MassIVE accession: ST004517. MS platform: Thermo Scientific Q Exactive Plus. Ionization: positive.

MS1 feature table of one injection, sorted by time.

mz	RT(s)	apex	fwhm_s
492.3627	860	2.7e6	4
561.3963	860	2.7e6	4
461.3443	860	1.6e6	7
228.2320	860	1.4e6	3
614.4462	860	1.4e6	3
355.2837	860	1.2e6	3
539.4145	860	7.3e5	3
463.8225	860	5.8e5	7
452.8310	860	4.9e5	7
438.3418	860	2.0e6	4
790.5866	860	1.4e6	6
495.3882	860	1.1e6	4
471.3284	861	3.1e6	3
570.4202	861	2.6e6	3
557.4129	861	1.2e6	8
498.3627	861	8.1e5	10
734.4672	861	5.3e5	4
540.4451	861	4.9e5	4
472.8276	861	4.2e5	3
564.4025	861	4.2e5	6
746.5610	862	3.0e6	5
341.2658	862	2.7e6	3
451.3623	862	2.3e6	3
535.3991	862	1.2e6	8
496.4198	862	8.5e5	3
542.3889	862	6.3e5	5
470.3116	862	5.7e5	2
364.3415	862	4.6e5	3
543.7208	862	3.9e5	6
427.3024	863	2.5e6	4
878.6375	863	9.8e5	4
450.8148	863	6.9e5	3
690.4410	863	6.0e5	3
450.3784	863	5.3e5	5
526.3941	864	3.5e6	4
394.3160	864	5.8e5	5
439.8239	864	5.8e5	4
834.6135	864	2.4e6	4
876.6238	864	1.6e6	7
646.4149	864	9.0e5	3
428.8017	864	7.2e5	3
129.9874	864	5.2e5	27
520.3757	864	4.9e5	10
672.4882	864	4.0e5	6
426.3239	865	1.3e6	4
417.8109	865	5.6e5	3
487.3235	865	5.4e5	2
378.3210	866	3.7e6	3
602.3889	866	1.1e6	3
383.2764	866	7.2e5	3
660.5152	866	5.1e5	6
790.5873	867	3.5e6	3
591.3170	867	1.0e6	6
447.3293	867	5.1e5	4
513.3865	868	9.5e5	9
309.2422	868	7.6e5	6
420.2141	868	5.7e5	3
443.2979	868	5.0e5	3
558.3628	868	1.2e6	3
334.2949	868	1.1e6	3
297.2399	868	1.1e6	3
275.2580	868	9.6e5	3
751.5169	868	5.3e5	3
484.4719	868	4.0e5	13
144.9820	869	2.8e6	28
452.3574	869	5.4e5	6
656.4934	869	4.8e5	4
394.3159	870	1.3e6	3
707.4905	870	7.7e5	4
540.4097	871	6.6e5	10
589.3012	872	1.2e6	4
514.3367	872	7.1e5	3
470.3499	872	6.1e5	4
519.2921	872	3.9e5	3
663.4643	872	1.4e6	3
295.2629	872	6.8e5	3
628.4620	873	7.8e5	4
846.5769	873	7.5e5	5
448.3369	873	7.4e5	4
496.3836	873	5.9e5	12
964.7125	873	5.7e5	7
619.4381	874	2.1e6	4
700.5192	874	9.6e5	4
311.1637	874	4.9e5	3
531.2730	875	2.1e6	3
568.4411	875	1.6e6	4
482.8600	875	1.2e6	9
493.8509	875	1.2e6	10
576.3309	875	1.0e6	3
485.2866	875	5.4e5	8
652.4729	875	5.3e5	8
656.4931	876	2.1e6	3
584.4358	876	1.1e6	3
553.4299	876	6.7e5	4
630.4595	876	6.4e5	9
790.5869	876	6.3e5	4
452.3573	876	5.0e5	4
575.4120	876	3.1e6	4
612.4671	877	3.0e6	3
490.3654	877	2.0e6	8
746.5608	877	1.1e6	4
492.8433	877	4.9e5	6
540.4094	878	1.3e6	3
509.4038	878	1.1e6	4
554.4618	878	6.8e5	3
702.5350	879	1.6e6	4
465.3780	880	1.9e6	4
256.2632	880	1.3e6	3
510.4355	880	1.2e6	4
608.4465	880	7.2e5	10
527.3838	880	1.1e6	9
586.4333	880	7.6e5	9
628.4619	880	5.9e5	4
690.5655	880	5.6e5	7
455.3447	880	5.0e5	6
496.3834	881	1.5e6	4
529.3703	881	5.3e5	3
619.4378	881	4.9e5	3
521.3834	881	4.9e5	4
421.3518	882	2.4e6	4
476.3500	882	1.9e6	7
466.4095	882	1.1e6	3
934.6656	882	1.1e6	6
575.4121	882	1.0e6	4
564.4204	882	8.7e5	8
478.8277	882	5.5e5	7
549.3964	882	4.1e5	12
499.3708	883	8.8e5	3
485.3443	883	8.8e5	4
584.4360	883	8.3e5	3
467.8368	883	4.9e5	8
804.6028	883	4.1e5	6
452.3577	884	9.9e5	3
626.4258	884	5.9e5	4
399.3077	884	1.4e6	4
377.3257	884	1.3e6	4
477.3573	884	1.2e6	4
540.4098	884	9.7e5	3
475.3421	884	6.7e5	6
282.1362	884	5.7e5	2
436.3628	886	3.1e6	4
455.3447	886	1.1e6	4
441.3181	886	8.3e5	4
496.3837	887	1.1e6	4
282.2790	888	2.0e6	3
452.3579	889	8.9e5	2
392.3368	889	6.0e5	2
542.4071	890	5.7e5	11
804.6034	890	6.6e5	3
316.2846	892	2.5e6	3
333.2997	892	1.7e6	4
350.3263	892	1.3e6	4
760.5772	892	1.1e6	4
355.2817	892	8.6e5	4
716.5511	893	3.1e6	4
520.8960	893	3.0e6	9
511.8811	893	7.1e5	9
270.2791	895	5.0e5	3
144.9821	896	2.1e6	3
522.8719	896	9.5e5	9
512.3829	896	4.0e5	8
297.2788	897	2.3e6	3
519.3866	897	1.5e6	9
633.4540	897	4.4e5	4
626.4828	899	4.6e5	4
659.4807	899	4.0e5	11
556.4049	899	8.6e5	9
589.4277	899	7.3e5	4
504.3630	901	1.1e6	5
582.4566	901	7.5e5	3
716.5508	901	4.3e5	4
545.4014	902	1.7e6	4
698.4980	902	1.2e6	7
507.8485	902	6.3e5	8
637.4676	902	5.2e5	9
992.7074	902	4.7e5	6
496.8576	902	4.5e5	7
541.3812	902	4.2e5	7
226.1800	902	4.1e5	3
538.4306	902	9.7e5	4
615.4545	902	6.0e5	8
510.3995	902	4.4e5	3
501.3756	903	1.9e6	3
556.5295	903	7.7e5	16
490.3476	903	4.8e5	6
593.4414	904	5.5e5	10
494.4047	905	7.6e5	4
452.3941	906	3.5e6	4
457.3495	906	9.0e5	4
308.2948	911	6.2e5	3
571.4284	911	4.2e5	8
512.5033	914	2.6e6	8
406.3291	914	1.2e6	4
408.3682	914	9.6e5	5
384.3470	915	1.1e6	5
338.3416	916	4.9e5	5
549.4148	917	2.7e6	7
548.4074	917	9.8e5	5
533.3840	917	7.0e5	5
534.3916	919	2.3e6	7
